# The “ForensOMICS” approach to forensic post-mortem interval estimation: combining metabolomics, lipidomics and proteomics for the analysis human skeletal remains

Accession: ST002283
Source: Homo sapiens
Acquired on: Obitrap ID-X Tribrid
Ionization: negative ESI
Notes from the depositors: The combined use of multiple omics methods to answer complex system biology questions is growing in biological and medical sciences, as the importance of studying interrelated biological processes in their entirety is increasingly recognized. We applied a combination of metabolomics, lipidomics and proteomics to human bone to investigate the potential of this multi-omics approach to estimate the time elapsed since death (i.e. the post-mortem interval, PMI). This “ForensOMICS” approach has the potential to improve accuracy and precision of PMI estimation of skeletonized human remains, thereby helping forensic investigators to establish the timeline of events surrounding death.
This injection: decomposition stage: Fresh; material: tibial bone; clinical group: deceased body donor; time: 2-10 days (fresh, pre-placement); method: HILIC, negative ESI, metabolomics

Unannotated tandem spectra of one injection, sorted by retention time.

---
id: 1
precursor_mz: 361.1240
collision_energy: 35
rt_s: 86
mzs: [61.909, 61.988, 63.922, 66.085, 85.047, 261.228, 312.157]
intensities: [75, 999, 80, 84, 96, 82, 79]

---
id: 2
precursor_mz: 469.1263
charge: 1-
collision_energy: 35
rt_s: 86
mzs: [112.985, 113.113, 114.060, 157.089, 309.360, 333.072, 387.461, 412.662, 423.121, 463.103]
intensities: [475, 265, 243, 243, 251, 999, 245, 267, 504, 313]

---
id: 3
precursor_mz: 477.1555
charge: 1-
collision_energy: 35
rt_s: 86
mzs: [127.084, 166.984, 223.867, 327.864, 477.156]
intensities: [114, 110, 142, 119, 999]

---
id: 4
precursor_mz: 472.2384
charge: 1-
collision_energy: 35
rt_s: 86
mzs: [68.556, 73.620, 81.223, 87.225, 101.463, 124.791, 139.006, 147.292, 147.300, 147.309, 147.319, 147.328, 147.337, 147.543, 173.408, 220.417, 343.606, 405.030, 467.681]
intensities: [136, 136, 150, 128, 139, 130, 169, 128, 245, 539, 269, 305, 150, 128, 999, 147, 140, 144, 148]

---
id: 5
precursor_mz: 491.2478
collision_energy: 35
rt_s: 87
mzs: [84.111, 100.933, 115.920, 130.047, 158.975, 331.267, 442.776]
intensities: [55, 999, 485, 69, 666, 78, 66]

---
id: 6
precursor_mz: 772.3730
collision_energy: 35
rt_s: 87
mzs: [87.886, 93.968, 100.933, 105.930, 117.029, 133.905, 142.843, 158.974, 242.143, 264.301, 376.856, 394.319, 462.283, 594.381, 662.911, 706.195, 726.478]
intensities: [213, 242, 564, 265, 314, 309, 335, 612, 487, 587, 445, 487, 766, 999, 570, 578, 565]

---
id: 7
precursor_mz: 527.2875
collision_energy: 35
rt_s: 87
mzs: [98.002, 137.924, 186.928, 213.783, 243.785, 254.915, 265.734, 310.042, 322.842, 322.902, 374.745, 391.232, 481.282]
intensities: [161, 134, 346, 156, 143, 553, 142, 142, 219, 372, 145, 999, 626]

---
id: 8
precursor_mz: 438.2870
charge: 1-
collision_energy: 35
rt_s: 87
mzs: [67.929, 120.928, 218.825, 263.240, 340.115, 351.970, 383.221, 394.870]
intensities: [792, 887, 999, 876, 725, 824, 778, 784]

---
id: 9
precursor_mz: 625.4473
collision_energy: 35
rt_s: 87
mzs: [93.993, 106.055, 134.873, 136.934, 139.137, 191.163, 221.153, 236.104, 265.180, 293.173, 315.061, 334.395, 357.012, 403.343, 447.158, 579.252, 604.888]
intensities: [301, 288, 365, 288, 293, 317, 823, 999, 327, 754, 462, 296, 288, 390, 368, 346, 327]

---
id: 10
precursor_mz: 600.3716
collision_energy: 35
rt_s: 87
mzs: [85.054, 133.032, 197.788, 211.920, 246.994, 338.357, 357.437, 485.685, 554.366]
intensities: [459, 559, 506, 557, 541, 515, 556, 696, 999]

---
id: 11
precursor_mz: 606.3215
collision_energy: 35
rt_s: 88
mzs: [109.951, 125.964, 278.008, 532.279, 542.914, 564.021]
intensities: [954, 976, 975, 941, 999, 987]

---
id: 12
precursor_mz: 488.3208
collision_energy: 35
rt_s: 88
mzs: [92.029, 104.082, 293.810, 485.285]
intensities: [740, 827, 999, 854]

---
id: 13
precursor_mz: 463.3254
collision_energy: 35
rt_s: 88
mzs: [70.984, 71.011, 130.004, 138.081, 229.053, 278.859, 357.264, 450.704]
intensities: [756, 617, 641, 635, 708, 726, 999, 761]

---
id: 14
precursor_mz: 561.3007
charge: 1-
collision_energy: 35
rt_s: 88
mzs: [93.939, 269.066, 412.476, 492.435, 517.517]
intensities: [718, 708, 767, 999, 854]

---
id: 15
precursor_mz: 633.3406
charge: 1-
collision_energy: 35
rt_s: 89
mzs: [151.945, 151.952, 210.201, 504.340, 551.878, 618.370]
intensities: [999, 975, 843, 861, 907, 875]

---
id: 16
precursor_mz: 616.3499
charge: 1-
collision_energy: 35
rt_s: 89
mzs: [86.020, 115.128, 152.187, 177.187, 265.784, 291.112, 376.241, 480.295, 482.297, 572.346]
intensities: [141, 138, 140, 162, 142, 143, 153, 274, 756, 999]

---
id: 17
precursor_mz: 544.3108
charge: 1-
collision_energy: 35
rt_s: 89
mzs: [82.001, 233.792, 240.145, 273.129, 323.711, 482.296, 500.307]
intensities: [135, 152, 189, 142, 157, 791, 999]

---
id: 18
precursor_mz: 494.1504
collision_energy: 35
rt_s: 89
mzs: [91.948, 101.091, 132.943, 164.999, 218.861, 220.196, 225.998, 316.048, 329.750, 358.095, 448.145]
intensities: [380, 332, 353, 300, 285, 386, 705, 999, 410, 722, 492]

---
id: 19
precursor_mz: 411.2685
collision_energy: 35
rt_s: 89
mzs: [71.001, 169.166, 193.054, 273.988, 310.172, 315.762, 344.734]
intensities: [776, 951, 853, 956, 999, 997, 834]

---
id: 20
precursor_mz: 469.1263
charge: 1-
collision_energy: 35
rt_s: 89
mzs: [69.048, 123.872, 181.882, 242.222, 315.061, 333.072, 423.121]
intensities: [176, 216, 175, 184, 328, 999, 698]

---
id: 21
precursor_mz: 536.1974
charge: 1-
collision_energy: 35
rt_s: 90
mzs: [142.181, 202.924, 212.999, 214.910, 225.999, 330.242, 358.096, 490.192, 514.431]
intensities: [165, 174, 163, 181, 585, 175, 999, 790, 165]

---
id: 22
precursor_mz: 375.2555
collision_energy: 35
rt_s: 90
mzs: [102.956, 167.011, 303.352, 312.297, 317.882]
intensities: [999, 531, 517, 510, 608]

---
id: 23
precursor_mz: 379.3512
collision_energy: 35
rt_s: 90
mzs: [68.885, 102.862, 105.941, 114.892, 146.960, 174.955, 242.941, 289.733, 301.968]
intensities: [134, 144, 123, 147, 279, 999, 183, 154, 133]

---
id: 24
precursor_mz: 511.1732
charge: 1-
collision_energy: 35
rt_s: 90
mzs: [82.052, 85.978, 151.985, 184.042, 199.960, 225.999, 240.200, 279.775, 315.061, 333.072, 360.880, 446.766, 465.168, 498.994]
intensities: [61, 69, 69, 85, 69, 147, 87, 69, 248, 999, 83, 73, 614, 72]

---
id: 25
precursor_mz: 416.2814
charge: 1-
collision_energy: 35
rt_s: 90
mzs: [84.008, 124.863, 128.892, 187.835, 238.270, 320.883]
intensities: [999, 346, 365, 419, 402, 427]

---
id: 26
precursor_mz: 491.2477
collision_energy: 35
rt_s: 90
mzs: [100.933, 115.920, 158.975, 178.975, 180.998, 331.265, 445.352]
intensities: [999, 617, 799, 87, 91, 211, 201]

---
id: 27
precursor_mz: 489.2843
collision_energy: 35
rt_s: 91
mzs: [68.995, 97.035, 104.075, 112.985, 113.018, 115.088, 152.164, 154.141, 375.276, 397.275, 466.977, 484.775]
intensities: [237, 81, 65, 999, 67, 62, 64, 69, 69, 59, 74, 64]

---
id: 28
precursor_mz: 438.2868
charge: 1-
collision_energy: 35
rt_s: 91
mzs: [69.419, 78.717, 107.219, 112.161, 115.289, 126.650, 132.117, 151.866, 173.405, 177.007, 181.318, 338.483]
intensities: [138, 124, 124, 131, 150, 107, 141, 111, 999, 133, 114, 124]

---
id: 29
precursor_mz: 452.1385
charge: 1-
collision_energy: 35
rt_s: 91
mzs: [69.037, 128.035, 168.066, 200.056, 212.055, 236.055, 272.076, 276.973, 320.675, 323.210, 352.411, 417.747, 452.138]
intensities: [313, 599, 389, 407, 660, 434, 950, 267, 259, 297, 251, 334, 999]

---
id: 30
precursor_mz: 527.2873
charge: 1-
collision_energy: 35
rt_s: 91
mzs: [91.004, 92.054, 107.911, 146.959, 273.158, 318.790, 359.235, 391.232, 481.284]
intensities: [256, 260, 274, 269, 247, 259, 257, 999, 522]

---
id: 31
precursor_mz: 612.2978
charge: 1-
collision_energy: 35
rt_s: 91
mzs: [106.119, 112.985, 174.134, 250.122, 494.395]
intensities: [133, 999, 132, 150, 122]

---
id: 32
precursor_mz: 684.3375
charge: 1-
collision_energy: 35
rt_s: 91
mzs: [99.074, 100.921, 112.985, 199.832, 211.222, 271.171, 272.932, 376.029, 400.217, 614.857]
intensities: [109, 115, 999, 107, 127, 130, 111, 115, 119, 139]

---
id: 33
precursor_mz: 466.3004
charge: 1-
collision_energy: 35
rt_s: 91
mzs: [71.955, 105.871, 111.077, 173.831, 254.011, 286.105, 289.860, 400.988]
intensities: [882, 903, 883, 908, 914, 999, 944, 969]

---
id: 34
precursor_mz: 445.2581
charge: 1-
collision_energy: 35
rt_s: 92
mzs: [68.995, 112.985]
intensities: [378, 999]

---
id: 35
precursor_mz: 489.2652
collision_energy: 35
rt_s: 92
mzs: [68.995, 112.985]
intensities: [287, 999]

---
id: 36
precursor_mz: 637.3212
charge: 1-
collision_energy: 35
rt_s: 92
mzs: [112.985, 120.042, 137.918, 273.203, 334.828, 400.191]
intensities: [999, 303, 320, 272, 275, 271]

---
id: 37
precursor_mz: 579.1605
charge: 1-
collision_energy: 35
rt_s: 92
mzs: [93.014, 112.985, 128.121, 195.824, 258.275, 287.918]
intensities: [245, 999, 252, 241, 224, 276]

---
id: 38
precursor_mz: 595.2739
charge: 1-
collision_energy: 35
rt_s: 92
mzs: [93.873, 112.985, 196.785, 519.678]
intensities: [443, 999, 584, 509]

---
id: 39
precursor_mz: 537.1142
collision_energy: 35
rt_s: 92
mzs: [88.957, 112.985, 128.106, 203.814, 215.154, 344.176, 399.692]
intensities: [348, 999, 426, 345, 367, 403, 430]

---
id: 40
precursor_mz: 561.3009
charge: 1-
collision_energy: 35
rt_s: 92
mzs: [112.985, 133.084, 143.145, 283.714, 312.214, 312.350]
intensities: [999, 117, 98, 85, 97, 91]

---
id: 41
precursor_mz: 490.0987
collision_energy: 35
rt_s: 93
mzs: [68.995, 83.870, 112.985, 137.044, 189.903, 339.102, 472.364]
intensities: [343, 80, 999, 97, 89, 83, 96]

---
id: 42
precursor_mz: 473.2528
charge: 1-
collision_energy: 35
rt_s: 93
mzs: [68.995, 112.985]
intensities: [287, 999]

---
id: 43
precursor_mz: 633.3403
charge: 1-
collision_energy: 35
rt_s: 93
mzs: [234.128, 398.892, 537.596, 549.017, 564.042]
intensities: [898, 989, 999, 954, 819]

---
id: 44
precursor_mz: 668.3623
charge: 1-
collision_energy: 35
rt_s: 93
mzs: [80.885, 106.125, 112.985, 181.000, 237.121, 266.309, 320.020, 409.346, 482.120, 652.621]
intensities: [790, 760, 999, 748, 635, 650, 718, 647, 682, 677]

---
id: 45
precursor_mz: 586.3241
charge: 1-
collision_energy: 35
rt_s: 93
mzs: [74.915, 85.043, 125.907, 196.880, 244.910, 400.655, 465.988]
intensities: [797, 911, 730, 916, 838, 819, 999]

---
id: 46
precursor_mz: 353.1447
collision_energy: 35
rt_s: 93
mzs: [61.988, 69.010, 105.937, 128.035, 131.866, 188.137, 200.055, 245.831, 262.794, 290.087, 353.146]
intensities: [68, 51, 54, 999, 49, 65, 633, 58, 51, 607, 121]

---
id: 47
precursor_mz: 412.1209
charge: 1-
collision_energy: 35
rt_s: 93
mzs: [67.036, 68.995, 105.098, 112.985, 113.988, 180.888, 206.081]
intensities: [49, 485, 43, 999, 83, 49, 45]

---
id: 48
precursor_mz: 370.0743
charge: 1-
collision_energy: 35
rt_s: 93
mzs: [68.995, 112.985, 147.287, 147.296, 147.305, 147.315, 147.325, 147.333, 147.537, 173.404, 209.430, 272.238, 290.624]
intensities: [535, 999, 52, 72, 122, 178, 90, 46, 42, 314, 44, 40, 42]

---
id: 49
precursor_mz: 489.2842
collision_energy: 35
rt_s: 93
mzs: [68.995, 112.985]
intensities: [297, 999]

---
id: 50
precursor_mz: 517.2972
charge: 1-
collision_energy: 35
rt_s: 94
mzs: [98.093, 102.848, 112.985, 143.137, 259.201, 329.296]
intensities: [59, 64, 999, 63, 68, 70]

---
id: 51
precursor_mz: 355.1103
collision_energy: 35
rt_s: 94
mzs: [67.052, 68.995, 106.096, 112.985, 170.921, 190.140, 237.752, 328.205]
intensities: [84, 618, 88, 999, 105, 81, 86, 93]
